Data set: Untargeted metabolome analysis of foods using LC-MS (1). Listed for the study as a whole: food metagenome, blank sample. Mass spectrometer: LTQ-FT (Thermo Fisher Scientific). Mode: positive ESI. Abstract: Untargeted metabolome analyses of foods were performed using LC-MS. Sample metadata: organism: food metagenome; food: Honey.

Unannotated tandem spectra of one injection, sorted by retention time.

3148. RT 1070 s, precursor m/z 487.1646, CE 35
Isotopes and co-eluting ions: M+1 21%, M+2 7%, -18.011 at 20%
Mass	162.995	260.126	272.076	289.143	290.018	324.962	326.044	343.353	362.341	434.245	452.046	453.393	460.280	469.292
Abundance	9.30	10.14	7.87	6.43	31.18	51.61	100.00	7.90	6.29	11.27	8.91	7.78	5.26	9.06

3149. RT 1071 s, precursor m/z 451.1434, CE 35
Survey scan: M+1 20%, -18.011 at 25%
Mass	162.936	212.982	241.107	271.018	288.855	307.190	325.019	361.141	373.269	391.099	397.040	415.058	432.455	433.214
Abundance	29.42	20.24	32.69	51.17	100.00	24.68	51.32	57.08	19.42	18.77	23.86	62.79	28.86	99.71

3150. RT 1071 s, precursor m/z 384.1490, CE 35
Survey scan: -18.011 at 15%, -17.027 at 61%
Mass	187.042	205.101	216.983	221.164	258.978	271.012	288.835	301.276	324.906	348.430	353.158	356.329	366.106	367.063
Abundance	3.84	15.28	6.07	3.31	5.61	9.50	10.33	2.89	100.00	3.35	5.31	6.56	24.78	18.05

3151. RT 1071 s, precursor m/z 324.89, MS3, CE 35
Mass	97.218	186.963	216.223	243.214	258.983	271.298	278.523	288.842	294.267	306.039
Abundance	46.51	16.44	73.54	16.47	43.53	19.57	18.29	31.74	100.00	87.60

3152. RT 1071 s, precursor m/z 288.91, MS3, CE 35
Mass	162.897	172.871	248.232	252.990	271.232
Abundance	53.66	84.13	46.14	100.00	63.67

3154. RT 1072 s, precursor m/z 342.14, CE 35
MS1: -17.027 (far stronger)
Mass	126.917	162.886	232.219	252.033	258.908	270.955	288.990	307.023	312.235	324.287	324.978
Abundance	2.89	6.90	3.49	2.87	3.47	9.95	50.73	3.39	3.57	29.22	100.00

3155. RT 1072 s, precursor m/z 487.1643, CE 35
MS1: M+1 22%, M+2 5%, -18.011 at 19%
Mass	182.140	272.117	306.813	324.949	325.971	362.344	380.406	391.226	429.133	452.225	460.188	469.496	470.353	475.167
Abundance	12.93	8.72	8.25	39.43	100.00	15.59	14.58	7.16	11.91	14.64	7.15	20.15	40.60	16.77

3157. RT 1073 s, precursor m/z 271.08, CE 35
Mass	126.959	144.938	163.003	180.941	193.061	205.013	206.979	211.095	223.030	225.080	235.055	241.058	243.148	253.088
Abundance	33.94	12.46	13.00	12.31	19.73	12.43	15.82	16.67	19.69	27.81	30.20	17.49	13.76	100.00

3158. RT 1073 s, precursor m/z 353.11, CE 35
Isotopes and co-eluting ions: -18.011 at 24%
Mass	162.912	190.890	233.065	259.118	263.158	270.982	275.036	286.797	299.099	305.364	306.907	311.178	316.846	335.186
Abundance	15.69	75.20	12.77	10.53	46.46	21.75	20.20	29.91	28.98	10.85	33.67	11.49	96.39	100.00

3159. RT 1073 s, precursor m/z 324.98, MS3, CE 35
Mass	144.743	162.619	228.953	241.273	258.694	271.013	288.987	306.362	307.045
Abundance	4.99	26.61	9.12	7.00	5.25	3.86	100.00	19.56	3.34

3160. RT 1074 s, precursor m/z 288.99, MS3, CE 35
Mass	207.022
Abundance	100.00

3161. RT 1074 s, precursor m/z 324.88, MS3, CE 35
Mass	108.832	126.966	144.818	162.733	213.152	223.188	258.320	270.545	271.152	289.038	294.275	306.965
Abundance	2.20	2.39	21.12	22.29	6.38	4.78	24.06	3.59	17.21	100.00	6.57	13.27

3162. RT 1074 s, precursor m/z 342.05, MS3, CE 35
Mass	125.971	137.120	144.824	179.260	194.323	229.363	258.785	268.361	284.480	289.026	307.062	312.190	314.356	324.115
Abundance	26.20	12.63	49.41	29.25	17.52	46.85	18.51	66.60	100.00	59.18	64.26	42.68	36.01	71.04

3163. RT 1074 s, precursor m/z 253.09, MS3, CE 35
Mass	123.224	127.004	163.105	169.137	175.099	179.256	183.184	191.162	193.105	204.990	207.033	223.170	224.976	235.075
Abundance	11.55	12.68	17.07	12.47	17.00	13.53	10.40	9.95	25.00	9.25	11.32	24.74	26.49	100.00

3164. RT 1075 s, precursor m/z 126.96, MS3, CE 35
Mass	56.958	97.035	98.973	108.967
Abundance	6.56	13.12	100.00	44.56

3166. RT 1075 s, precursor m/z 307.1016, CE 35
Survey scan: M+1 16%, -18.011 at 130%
Mass	126.970	145.039	163.018	199.059	224.983	229.110	241.009	243.066	253.173	258.953	261.032	271.094	279.011	289.034
Abundance	7.35	13.72	9.45	5.82	3.88	11.10	7.97	6.65	7.12	4.57	9.92	35.94	3.85	100.00

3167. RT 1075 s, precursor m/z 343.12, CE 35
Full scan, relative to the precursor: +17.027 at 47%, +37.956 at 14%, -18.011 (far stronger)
Mass	181.132	198.995	217.029	229.068	253.055	259.036	271.111	271.914	288.987	289.925	307.100	324.357	325.072	326.006
Abundance	9.47	16.38	15.28	5.97	9.67	22.24	28.61	7.14	70.02	16.27	41.53	12.76	100.00	43.43

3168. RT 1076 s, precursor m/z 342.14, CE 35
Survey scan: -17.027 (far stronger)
Mass	126.896	144.934	162.924	253.055	258.315	271.094	288.911	294.235	306.748	325.143
Abundance	5.10	8.44	12.16	3.79	5.47	13.85	66.85	2.19	5.04	100.00

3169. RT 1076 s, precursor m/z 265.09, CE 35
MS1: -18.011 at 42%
Mass	84.929	94.935	100.850	181.096	190.980	200.942	203.260	206.862	210.963	220.999	223.063	229.005	236.983	246.803
Abundance	16.36	15.45	12.84	15.19	41.82	26.98	22.29	27.00	52.49	74.46	37.26	64.01	10.88	100.00

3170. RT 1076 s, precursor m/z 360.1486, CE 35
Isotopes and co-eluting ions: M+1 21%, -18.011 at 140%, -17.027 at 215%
Mass	144.932	162.940	180.039	198.115	288.918	324.890	332.328	342.033	343.063
Abundance	2.08	4.93	4.00	3.89	9.03	100.00	3.54	27.37	6.42

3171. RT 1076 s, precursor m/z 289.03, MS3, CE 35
Mass	132.957	144.967	160.824	199.013	205.245	211.033	217.289	222.942	228.912	242.697	245.407	246.862	261.134	270.953
Abundance	22.08	16.08	11.13	12.72	18.32	11.08	9.17	9.19	30.00	20.15	12.49	16.49	22.02	100.00

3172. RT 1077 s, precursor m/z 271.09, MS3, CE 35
Mass	108.847	127.194	142.831	165.126	179.123	191.224	193.225	206.999	211.060	215.110	217.077	225.017	243.203	252.988
Abundance	21.29	15.52	20.98	23.02	12.12	12.52	27.71	14.79	20.26	14.83	13.17	88.96	31.15	100.00

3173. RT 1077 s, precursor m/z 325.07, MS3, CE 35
Mass	153.135	160.885	163.026	199.086	216.997	233.077	252.790	259.058	271.020	283.194	287.915	288.920	297.497	306.943
Abundance	20.41	11.33	11.52	10.20	28.56	18.14	28.69	38.62	68.02	19.96	9.42	89.16	19.59	100.00

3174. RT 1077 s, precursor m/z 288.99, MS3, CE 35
Mass	220.846
Abundance	100.00

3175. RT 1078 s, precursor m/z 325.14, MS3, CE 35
Mass	144.708	162.032	163.109	216.984	242.914	253.047	258.088	270.947	288.845	307.062
Abundance	10.58	4.65	4.65	3.54	3.54	19.81	12.12	29.27	100.00	2.69

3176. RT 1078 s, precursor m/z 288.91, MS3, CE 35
Mass	270.786
Abundance	100.00

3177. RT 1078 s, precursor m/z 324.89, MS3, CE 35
Mass	98.828	108.869	127.024	145.077	162.789	210.791	252.923	258.529	271.083	288.714	296.195
Abundance	5.56	5.78	12.44	12.98	84.91	13.00	29.32	22.02	54.20	100.00	4.92

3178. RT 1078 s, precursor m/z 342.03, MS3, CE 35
Mass	127.026	144.850	162.895	225.962	246.374	258.564	268.354	271.464	282.184	288.931	295.885	314.134	324.148	324.860
Abundance	14.42	26.10	100.00	10.22	24.08	21.66	13.61	12.51	16.93	39.94	12.60	31.27	12.05	60.60

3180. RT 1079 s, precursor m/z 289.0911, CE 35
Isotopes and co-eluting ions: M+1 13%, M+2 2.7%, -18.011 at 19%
Mass	126.974	144.954	162.997	199.045	211.119	223.058	225.124	235.051	241.068	242.994	253.041	261.045	271.009	280.022
Abundance	40.28	16.50	6.82	9.92	9.58	13.49	10.50	6.61	8.36	11.42	49.39	9.02	100.00	6.73

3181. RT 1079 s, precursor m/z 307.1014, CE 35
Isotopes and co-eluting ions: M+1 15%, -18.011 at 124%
Mass	126.963	144.973	162.959	199.000	217.049	225.039	229.033	240.927	243.037	253.113	259.004	261.143	270.992	288.962
Abundance	6.56	17.79	10.71	9.32	6.98	7.28	8.95	12.43	9.57	9.26	5.68	13.48	39.99	100.00

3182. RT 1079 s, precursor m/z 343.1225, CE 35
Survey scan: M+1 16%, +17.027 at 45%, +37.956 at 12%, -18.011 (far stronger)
Mass	181.104	199.057	216.886	228.808	252.893	258.932	271.168	283.014	288.959	289.961	306.995	324.396	325.082	326.037
Abundance	7.73	14.31	6.06	9.33	9.92	19.36	18.40	5.34	70.61	18.36	32.20	11.28	100.00	39.67

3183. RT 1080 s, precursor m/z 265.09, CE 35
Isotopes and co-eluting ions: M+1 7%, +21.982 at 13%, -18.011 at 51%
Mass	96.932	135.069	145.082	148.875	160.847	163.103	168.866	187.207	200.979	205.228	219.202	223.126	228.831	247.103
Abundance	9.69	14.00	7.90	15.25	5.82	9.31	12.42	5.80	20.15	6.59	30.05	6.21	5.08	100.00

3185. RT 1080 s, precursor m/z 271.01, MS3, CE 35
Mass	109.016	127.052	143.264	145.082	164.749	181.064	184.980	211.051	222.915	225.235	235.070	240.913	243.105	253.165
Abundance	12.77	28.88	15.09	17.41	13.02	17.99	9.88	12.88	11.65	16.87	25.46	14.48	9.93	100.00

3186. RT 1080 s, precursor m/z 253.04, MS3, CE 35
Mass	113.047	126.764	160.819	169.036	179.074	184.949	188.989	193.224	204.998	207.157	211.266	225.042	235.218
Abundance	13.06	9.02	9.01	6.63	26.03	16.86	17.44	44.38	56.25	18.12	14.03	21.73	100.00

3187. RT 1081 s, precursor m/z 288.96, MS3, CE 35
Mass	111.003	126.976	129.042	144.859	161.110	173.167	193.051	199.052	203.049	228.951	241.031	247.318	253.072	271.044
Abundance	5.76	17.41	6.93	11.53	7.18	7.28	8.95	10.12	5.77	16.83	13.15	5.47	14.61	100.00

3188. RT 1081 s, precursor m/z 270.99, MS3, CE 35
Mass	97.867	110.676	114.976	126.889	150.806	157.349	163.011	211.051	224.915	229.310	235.146	241.175	243.302	252.959
Abundance	5.59	13.21	10.65	39.99	5.57	6.59	17.00	52.59	26.59	7.60	59.42	14.71	12.26	100.00

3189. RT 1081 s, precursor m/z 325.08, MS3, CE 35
Mass	144.819	175.118	181.144	198.828	217.278	247.191	259.172	265.196	271.116	272.120	277.104	289.086	297.177	307.093
Abundance	12.27	10.00	6.76	17.52	7.54	13.90	22.25	13.76	64.55	9.81	9.78	100.00	19.36	62.35

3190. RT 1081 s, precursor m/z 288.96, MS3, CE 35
Mass	160.648	163.138	199.053	206.966	211.041	225.127	234.929	253.172	271.204
Abundance	100.00	66.02	34.57	17.76	49.51	47.00	83.94	29.27	35.72

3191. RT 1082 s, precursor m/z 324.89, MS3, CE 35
Mass	163.081	170.939	240.073	288.850
Abundance	17.64	50.00	19.56	100.00

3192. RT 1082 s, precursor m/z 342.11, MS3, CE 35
Mass	126.842	145.096	162.846	180.141	197.976	246.753	258.802	269.692	271.011	288.891	294.404	314.297	324.317	325.189
Abundance	22.40	24.56	22.66	17.48	20.01	8.37	17.30	8.16	20.83	51.22	7.06	11.21	100.00	16.55

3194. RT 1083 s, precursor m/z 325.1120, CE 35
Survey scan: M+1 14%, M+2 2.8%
Mass	126.856	144.830	216.932	229.082	247.008	252.921	258.895	271.018	288.284	288.891	306.996
Abundance	2.91	6.91	2.91	2.15	3.08	10.16	14.93	24.56	18.44	100.00	15.94

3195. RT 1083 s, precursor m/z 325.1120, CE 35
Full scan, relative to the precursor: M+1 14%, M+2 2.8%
Mass	162.916	163.889	224.049	253.991	259.258	259.998	269.145	270.153	272.005	288.829	289.880	296.020	307.999
Abundance	6.81	3.06	2.69	6.71	4.94	9.34	36.65	3.92	32.52	5.66	100.00	2.14	16.56

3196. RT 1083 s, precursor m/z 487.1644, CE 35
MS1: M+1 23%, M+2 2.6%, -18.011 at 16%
Mass	162.796	270.986	288.352	289.066	306.855	325.018	450.988	468.849
Abundance	3.02	6.89	2.64	20.83	3.41	100.00	4.61	10.55

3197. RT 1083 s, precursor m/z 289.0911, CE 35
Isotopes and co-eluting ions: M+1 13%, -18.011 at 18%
Mass	126.953	144.954	162.798	169.056	181.083	198.960	211.098	223.000	225.111	229.127	241.061	243.084	253.109	270.970
Abundance	37.45	19.20	8.90	5.86	6.70	8.19	10.02	13.68	10.16	8.84	10.46	7.21	44.60	100.00

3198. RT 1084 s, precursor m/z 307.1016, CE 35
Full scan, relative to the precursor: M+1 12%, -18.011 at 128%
Mass	126.993	145.027	162.873	199.034	203.056	229.147	240.884	243.034	253.114	259.080	261.034	271.057	279.129	289.151
Abundance	10.69	21.61	12.87	8.89	5.06	14.72	18.68	9.01	8.17	6.30	12.98	47.05	8.72	100.00

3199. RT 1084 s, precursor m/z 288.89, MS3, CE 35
Mass	96.951	115.210	127.040	167.041	171.183	181.084	193.335	210.983	223.212	241.247	253.029	259.141	260.990	271.069
Abundance	8.33	6.93	22.49	5.14	5.75	7.62	6.05	23.96	16.42	16.19	71.29	7.12	5.36	100.00

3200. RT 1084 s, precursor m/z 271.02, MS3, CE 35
Mass	98.585	126.949	134.937	144.919	177.112	181.128	188.840	192.987	205.016	223.146	225.002	235.104	241.108	253.086
Abundance	12.46	45.61	9.72	18.99	10.88	16.21	9.12	42.04	9.05	11.38	12.45	52.54	78.71	100.00

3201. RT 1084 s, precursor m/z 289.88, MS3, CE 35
Mass	87.595	126.993	144.583	211.054	214.271	218.294	230.151	244.171	253.987	262.045	271.995
Abundance	18.70	26.32	18.19	9.27	12.24	16.72	29.66	24.37	84.08	28.37	100.00

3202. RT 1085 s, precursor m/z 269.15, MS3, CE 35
Mass	211.970	213.180	241.391	253.345
Abundance	30.86	100.00	25.49	10.72

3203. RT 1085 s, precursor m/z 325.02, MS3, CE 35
Mass	192.818	228.945	270.955	288.280	288.911	307.204
Abundance	5.36	7.01	38.26	6.59	100.00	8.25

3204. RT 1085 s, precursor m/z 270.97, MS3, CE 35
Mass	126.863	140.769	148.991	179.115	181.021	187.109	207.008	210.984	223.075	225.031	234.994	240.953	243.140	253.068
Abundance	13.57	6.48	6.10	6.90	14.07	7.11	11.35	9.68	18.27	28.30	28.61	9.93	9.59	100.00

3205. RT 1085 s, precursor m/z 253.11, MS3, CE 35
Mass	96.873	101.022	127.017	149.088	151.144	183.237	188.905	193.055	206.954	211.048	223.174	225.255	235.065
Abundance	7.20	14.47	24.88	11.83	13.99	18.85	22.24	43.04	54.25	8.51	25.54	28.22	100.00

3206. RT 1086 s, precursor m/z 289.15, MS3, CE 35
Mass	99.088	108.847	120.963	126.900	168.966	172.984	210.921	224.855	226.921	229.040	241.084	253.058	261.006	271.070
Abundance	12.22	17.92	14.45	13.88	12.82	16.36	16.66	15.64	12.14	13.21	20.01	15.66	42.19	100.00

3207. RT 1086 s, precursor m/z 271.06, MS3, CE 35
Mass	127.023	145.079	173.010	179.083	193.108	195.317	211.064	213.194	223.066	224.965	240.844	243.223	245.879	253.081
Abundance	54.79	19.63	20.76	20.40	33.86	16.37	37.08	16.74	21.47	34.42	27.15	36.40	15.26	100.00

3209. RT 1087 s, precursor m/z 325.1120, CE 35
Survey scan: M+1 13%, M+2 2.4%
Mass	126.899	144.861	162.910	216.884	222.973	240.949	246.977	252.975	257.974	258.921	270.970	288.136	288.960	307.154
Abundance	3.37	7.27	13.01	2.54	2.11	2.54	2.89	8.70	3.26	14.72	24.49	15.58	100.00	11.44

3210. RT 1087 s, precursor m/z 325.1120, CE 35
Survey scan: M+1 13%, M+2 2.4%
Mass	162.873	163.993	199.944	241.966	254.002	259.189	259.976	268.216	269.224	270.310	272.117	289.325	290.048	307.905
Abundance	23.99	3.40	3.30	2.95	3.04	6.36	12.87	18.27	82.76	4.08	28.30	19.47	100.00	23.21

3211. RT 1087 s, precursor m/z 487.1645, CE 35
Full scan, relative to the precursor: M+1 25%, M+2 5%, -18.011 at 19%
Mass	162.952	223.169	253.033	258.835	271.061	288.775	306.981	324.995	451.132	469.042
Abundance	2.69	2.92	2.08	4.01	4.88	28.10	3.50	100.00	4.84	3.38

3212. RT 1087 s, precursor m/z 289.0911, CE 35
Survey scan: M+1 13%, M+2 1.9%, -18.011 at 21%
Mass	126.964	144.912	181.043	199.048	211.126	223.090	225.126	235.169	241.002	243.054	252.966	261.072	271.093	280.097
Abundance	26.90	14.45	3.94	4.35	7.08	11.80	6.23	4.15	12.32	11.98	35.82	6.37	100.00	4.46

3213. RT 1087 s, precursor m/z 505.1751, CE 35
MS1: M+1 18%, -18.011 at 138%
Mass	324.923	326.259	331.343	342.897	358.047	361.390	379.235	414.975	424.261	426.967	450.923	460.217	469.045	486.900
Abundance	32.10	9.87	10.75	15.73	7.37	9.54	12.16	11.55	13.28	16.48	8.73	8.31	8.90	100.00

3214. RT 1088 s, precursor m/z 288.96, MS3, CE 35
Mass	127.033	144.924	153.135	165.041	170.926	181.056	198.920	203.104	223.021	225.154	241.011	253.107	259.041	271.037
Abundance	23.86	18.15	11.26	8.54	8.72	7.35	7.34	11.35	15.14	13.29	23.63	86.82	10.33	100.00
